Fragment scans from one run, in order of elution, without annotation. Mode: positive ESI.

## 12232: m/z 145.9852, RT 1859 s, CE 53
53.2512 15
53.7778 17
54.1118 16
62.9294 100
78.9834 18
91.9483 24
119.2183 22
142.6564 21

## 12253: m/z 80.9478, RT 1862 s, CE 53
53.9979 18
54.0343 100
54.4554 4
55.6760 4
59.3362 4
60.1611 4

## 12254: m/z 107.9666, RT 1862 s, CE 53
53.6432 90
54.0864 92
63.1693 88
66.8737 94
95.6017 100

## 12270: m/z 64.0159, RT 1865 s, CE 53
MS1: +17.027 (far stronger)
50.8407 68
53.7131 100
55.1824 77
64.0183 85

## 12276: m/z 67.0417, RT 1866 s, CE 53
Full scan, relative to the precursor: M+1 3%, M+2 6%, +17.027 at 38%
53.3759 100

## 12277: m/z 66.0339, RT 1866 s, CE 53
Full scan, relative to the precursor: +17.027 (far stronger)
50.0096 8
66.0343 100

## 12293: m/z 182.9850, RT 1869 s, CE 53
53.7618 74
58.1829 81
71.0639 76
73.0339 80
82.3337 80
84.3434 77
103.9944 100
140.5666 98

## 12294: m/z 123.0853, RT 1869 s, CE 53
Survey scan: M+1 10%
68.9295 9
80.0498 13
88.0240 8
123.0859 100

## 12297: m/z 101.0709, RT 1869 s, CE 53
56.7990 8
58.0293 14
60.0449 100
78.4369 10
95.2680 9
96.1502 10

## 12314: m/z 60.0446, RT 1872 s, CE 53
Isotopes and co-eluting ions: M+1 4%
52.6338 2
54.1707 1
60.0449 100

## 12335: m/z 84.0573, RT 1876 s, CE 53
54.7188 52
56.0499 100
58.5132 55
60.5598 46
67.4877 43

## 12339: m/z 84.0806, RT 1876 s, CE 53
56.0499 100
84.0808 72

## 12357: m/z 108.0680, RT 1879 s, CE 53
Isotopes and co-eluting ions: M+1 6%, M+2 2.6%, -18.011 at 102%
51.2778 89
54.5576 100
64.7119 97
72.5460 93

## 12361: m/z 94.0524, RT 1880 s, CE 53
53.1393 77
54.0343 98
64.0401 90
64.4988 99
67.5072 100
76.7736 90

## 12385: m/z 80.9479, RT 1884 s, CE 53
50.4990 4
53.9981 15
54.0344 100
65.6461 5
70.1705 5

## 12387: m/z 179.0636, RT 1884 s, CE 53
51.5304 59
59.6365 55
115.6782 62
122.4644 61
128.8817 62
147.2404 75
179.0642 100

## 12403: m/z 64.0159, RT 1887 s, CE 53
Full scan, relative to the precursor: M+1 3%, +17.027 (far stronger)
52.3630 74
56.6902 76
64.0186 100

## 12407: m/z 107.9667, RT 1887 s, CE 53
52.6478 85
88.3468 86
94.6846 100

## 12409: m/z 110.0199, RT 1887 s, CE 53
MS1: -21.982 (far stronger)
50.3326 81
53.8299 91
53.9669 93
55.4538 93
63.4296 79
66.1757 79
72.1466 100
83.5598 88

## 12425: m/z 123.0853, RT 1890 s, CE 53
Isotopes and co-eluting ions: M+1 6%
89.0122 10
95.0611 12
95.0683 14
123.0861 100

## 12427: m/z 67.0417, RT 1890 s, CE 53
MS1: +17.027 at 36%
63.6711 100

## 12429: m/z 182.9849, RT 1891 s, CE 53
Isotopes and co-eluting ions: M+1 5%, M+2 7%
50.4649 87
53.2367 78
58.9620 91
66.7374 89
71.3466 92
72.9374 100
102.2340 96

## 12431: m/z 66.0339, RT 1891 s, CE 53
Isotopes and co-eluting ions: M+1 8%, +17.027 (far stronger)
53.0026 10
61.7662 10
66.0342 100

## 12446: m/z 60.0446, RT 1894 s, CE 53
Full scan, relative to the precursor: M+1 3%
56.1668 1
57.3271 1
60.0449 100

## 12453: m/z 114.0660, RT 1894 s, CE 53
55.0547 50
72.0814 100
84.8980 54
114.0661 57

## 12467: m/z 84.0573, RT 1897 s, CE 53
56.0499 100
63.9745 51

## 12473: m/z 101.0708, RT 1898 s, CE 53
60.0448 100
98.1040 12
98.8553 12

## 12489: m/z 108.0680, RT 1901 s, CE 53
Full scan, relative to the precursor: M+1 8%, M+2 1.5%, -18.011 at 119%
53.6337 88
53.8964 83
66.7797 87
69.9909 87
73.7758 82
74.6536 100
87.1029 91
92.1881 95

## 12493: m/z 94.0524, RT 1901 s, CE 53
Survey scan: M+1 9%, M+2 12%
53.2018 86
78.7562 91
82.6321 100

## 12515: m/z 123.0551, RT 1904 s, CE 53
91.9518 71
123.0558 100

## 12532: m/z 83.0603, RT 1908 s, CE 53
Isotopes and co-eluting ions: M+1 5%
74.0967 80
83.0609 100

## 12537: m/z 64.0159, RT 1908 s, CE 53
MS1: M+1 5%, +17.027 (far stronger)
54.5093 94
57.2199 98
60.5313 100

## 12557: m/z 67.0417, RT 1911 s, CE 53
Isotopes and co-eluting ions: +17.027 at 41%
57.4908 82
62.6769 100

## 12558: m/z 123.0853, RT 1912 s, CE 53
95.0689 15
96.0746 16
102.1076 14
123.0862 100

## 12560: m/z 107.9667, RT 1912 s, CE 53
52.2865 85
64.5297 97
69.2251 89
75.3378 86
76.8082 100
87.3397 95
89.1535 91

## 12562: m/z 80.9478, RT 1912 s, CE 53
53.9979 16
54.0343 100
67.4094 5
78.6354 5

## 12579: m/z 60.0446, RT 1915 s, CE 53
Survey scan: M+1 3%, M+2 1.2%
60.0448 100
60.0812 25

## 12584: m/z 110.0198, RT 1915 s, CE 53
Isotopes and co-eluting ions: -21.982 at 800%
51.5337 71
54.1348 79
54.5096 71
56.1731 74
70.7356 86
75.6802 84
85.6042 100
96.4122 97

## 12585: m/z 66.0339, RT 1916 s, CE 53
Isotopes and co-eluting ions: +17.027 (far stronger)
51.8963 8
54.1140 8
56.6649 9
62.8230 8
66.0342 100

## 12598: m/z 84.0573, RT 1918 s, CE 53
56.0501 100
71.4978 84
77.1976 94

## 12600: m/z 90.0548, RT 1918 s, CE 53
72.0810 100

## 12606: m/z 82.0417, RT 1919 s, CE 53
58.3901 93
71.0246 100

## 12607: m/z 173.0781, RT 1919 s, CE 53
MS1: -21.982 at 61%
52.7342 77
55.4770 84
73.9673 74
86.0967 98
106.3241 87
141.2719 89
142.4250 100

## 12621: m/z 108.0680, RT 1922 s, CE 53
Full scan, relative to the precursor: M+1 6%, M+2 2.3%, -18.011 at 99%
62.6774 80
72.3251 100

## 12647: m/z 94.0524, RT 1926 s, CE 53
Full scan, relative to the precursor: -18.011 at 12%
54.0344 100
54.3722 85
58.0244 83

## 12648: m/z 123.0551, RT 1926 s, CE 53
106.7583 40
123.0559 100

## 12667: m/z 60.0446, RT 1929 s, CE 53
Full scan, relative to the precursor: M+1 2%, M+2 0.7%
50.4005 100
51.1867 94
51.4021 85
52.2121 86

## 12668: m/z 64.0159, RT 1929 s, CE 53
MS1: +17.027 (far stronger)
52.5258 97
59.3453 100

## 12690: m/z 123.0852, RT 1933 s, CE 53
69.0964 9
71.9169 10
80.0496 12
95.0307 10
95.0690 15
123.0858 100

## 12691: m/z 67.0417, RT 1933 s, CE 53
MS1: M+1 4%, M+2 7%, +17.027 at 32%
51.2666 90
60.3003 100

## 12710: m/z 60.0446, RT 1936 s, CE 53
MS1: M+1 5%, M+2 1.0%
56.6157 1
60.0449 100

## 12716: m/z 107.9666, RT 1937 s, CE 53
50.3214 68
91.9504 100
102.4745 76
105.2135 73

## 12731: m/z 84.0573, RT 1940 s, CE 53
56.0500 100

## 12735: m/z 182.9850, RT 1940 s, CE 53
51.4863 80
59.9307 87
60.5903 67
61.1019 96
63.5443 76
74.9211 100
75.6983 83
90.8517 92
91.2861 89
136.2854 79

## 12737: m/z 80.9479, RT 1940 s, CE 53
53.9980 23
54.0343 100
58.9623 5

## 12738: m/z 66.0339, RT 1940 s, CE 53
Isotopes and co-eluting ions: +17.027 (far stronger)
64.8036 9
66.0341 100

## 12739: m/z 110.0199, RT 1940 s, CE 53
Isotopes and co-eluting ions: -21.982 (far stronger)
54.0911 80
55.7829 89
66.6627 96
67.7890 88
70.9335 100

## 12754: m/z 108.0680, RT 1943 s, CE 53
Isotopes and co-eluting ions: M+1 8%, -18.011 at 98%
52.1799 81
52.5555 80
54.4771 92
60.1201 88
60.6412 91
63.9688 100
79.7129 96

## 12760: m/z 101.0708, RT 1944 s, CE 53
58.0291 13
60.0448 100
73.9719 16
91.9509 14
101.0739 18

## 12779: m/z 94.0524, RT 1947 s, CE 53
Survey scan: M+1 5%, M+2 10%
50.2984 63
54.0342 100
58.4526 76
68.5764 80

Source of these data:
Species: Rattus norvegicus
MS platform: Thermo Q Exactive Orbitrap
Treatment: vehicle (saline)
Health: control (group housed)
Material: serum
Time: 3 weeks treatment
Run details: chromatography: HILIC; SeQuant ZIC-HILIC (150 x 2.1mm,5um); group: Control
Data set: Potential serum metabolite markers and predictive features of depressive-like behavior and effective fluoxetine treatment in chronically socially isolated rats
